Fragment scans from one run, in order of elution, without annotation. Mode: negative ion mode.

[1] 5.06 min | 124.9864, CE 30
strong (>30%): 96.992 124.986
medium (5-30%): 52.193 53.217 59.605 117.760

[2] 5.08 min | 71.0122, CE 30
strong (>30%): 71.012
medium (5-30%): 53.002
weak (<5%): 68.997

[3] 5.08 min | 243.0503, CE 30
strong (>30%): 75.007 110.023 200.055
medium (5-30%): 66.033 82.028 111.018 122.023 140.034 152.034 153.029
weak (<5%): 108.044 167.033

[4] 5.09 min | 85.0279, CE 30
strong (>30%): 55.017 57.033 85.028
medium (5-30%): 59.177 67.533

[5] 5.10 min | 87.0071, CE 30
strong (>30%): 87.007
medium (5-30%): 53.408 56.772 61.596 64.498 72.421 80.800

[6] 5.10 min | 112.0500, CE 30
strong (>30%): 112.050
medium (5-30%): 84.016
weak (<5%): 56.021 83.012

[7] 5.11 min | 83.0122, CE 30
strong (>30%): 55.017 83.012
medium (5-30%): 69.926

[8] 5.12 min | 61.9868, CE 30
strong (>30%): 61.987

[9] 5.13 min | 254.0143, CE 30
strong (>30%): 61.987
medium (5-30%): 74.023
weak (<5%): 96.959

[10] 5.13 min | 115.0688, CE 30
strong (>30%): 115.069
weak (<5%): 54.073 68.034 99.114

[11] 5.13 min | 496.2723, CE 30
strong (>30%): 496.272
weak (<5%): 55.141 55.144 124.065 124.075

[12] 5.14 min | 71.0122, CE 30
strong (>30%): 71.012
medium (5-30%): 53.002
weak (<5%): 68.996

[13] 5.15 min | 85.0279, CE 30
strong (>30%): 55.017 57.033
medium (5-30%): 81.718 85.028

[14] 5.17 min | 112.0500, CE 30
strong (>30%): 112.050
medium (5-30%): 84.016
weak (<5%): 57.075 64.035

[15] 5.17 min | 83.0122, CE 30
strong (>30%): 55.017 83.012
medium (5-30%): 66.024 79.047

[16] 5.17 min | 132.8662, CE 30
strong (>30%): 132.866
weak (<5%): 71.012 115.002

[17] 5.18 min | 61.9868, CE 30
strong (>30%): 61.987

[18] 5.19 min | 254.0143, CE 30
strong (>30%): 61.987
medium (5-30%): 197.420

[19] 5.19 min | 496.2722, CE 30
strong (>30%): 496.272
weak (<5%): 124.066 136.055 220.948 406.431 493.780

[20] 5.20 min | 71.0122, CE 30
strong (>30%): 71.012
medium (5-30%): 53.002
weak (<5%): 68.997

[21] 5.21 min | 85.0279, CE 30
strong (>30%): 55.017 57.033 85.028

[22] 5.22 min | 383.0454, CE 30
strong (>30%): 112.986 191.055
medium (5-30%): 100.030 125.141 148.108 186.133

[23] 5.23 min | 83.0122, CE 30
strong (>30%): 55.017 83.012
medium (5-30%): 55.360

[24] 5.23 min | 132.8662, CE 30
strong (>30%): 132.866
weak (<5%): 71.012 94.073 106.121 115.002

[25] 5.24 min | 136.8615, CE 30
strong (>30%): 136.861
weak (<5%): 99.025 102.983 117.148

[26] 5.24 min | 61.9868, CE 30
strong (>30%): 61.987

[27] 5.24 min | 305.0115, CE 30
strong (>30%): 68.994 112.984
medium (5-30%): 200.190 200.207
weak (<5%): 152.941 206.124 242.117 266.733

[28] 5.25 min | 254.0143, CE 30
strong (>30%): 61.987
medium (5-30%): 197.422

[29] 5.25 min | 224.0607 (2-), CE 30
strong (>30%): 96.959 224.060
medium (5-30%): 351.161
weak (<5%): 62.980 68.805 69.216 72.830 73.561 80.123 107.118 116.039 132.491 154.149 158.455 159.188 184.869 218.471

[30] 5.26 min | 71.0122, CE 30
strong (>30%): 71.012
medium (5-30%): 53.002
weak (<5%): 53.053 56.031 61.908 64.079 68.997

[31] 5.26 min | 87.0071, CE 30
strong (>30%): 87.007
medium (5-30%): 54.806

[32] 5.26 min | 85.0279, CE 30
strong (>30%): 55.017

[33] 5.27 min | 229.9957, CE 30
strong (>30%): 99.007 100.010 113.990
medium (5-30%): 74.088 82.936 112.010 112.986 130.021 150.055 174.010

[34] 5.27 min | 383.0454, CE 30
strong (>30%): 191.055 304.218
medium (5-30%): 112.987 118.078

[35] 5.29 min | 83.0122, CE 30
strong (>30%): 55.017 83.012
medium (5-30%): 59.206 65.802

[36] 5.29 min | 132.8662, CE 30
strong (>30%): 132.866
weak (<5%): 71.012 91.123 111.078 115.002

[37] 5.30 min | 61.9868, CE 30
strong (>30%): 61.987

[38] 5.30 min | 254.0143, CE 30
strong (>30%): 61.987

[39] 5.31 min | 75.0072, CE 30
strong (>30%): 75.007
medium (5-30%): 63.189 63.403

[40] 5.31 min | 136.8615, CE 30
strong (>30%): 136.861
weak (<5%): 71.068 71.084 89.917

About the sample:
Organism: Homo sapiens
MS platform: Thermo Q Exactive Plus Orbitrap
Method: HILIC, negative mode
Material: jejunum lumen supernatant
Time: time point 7
Run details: factor: Time point 7
Title: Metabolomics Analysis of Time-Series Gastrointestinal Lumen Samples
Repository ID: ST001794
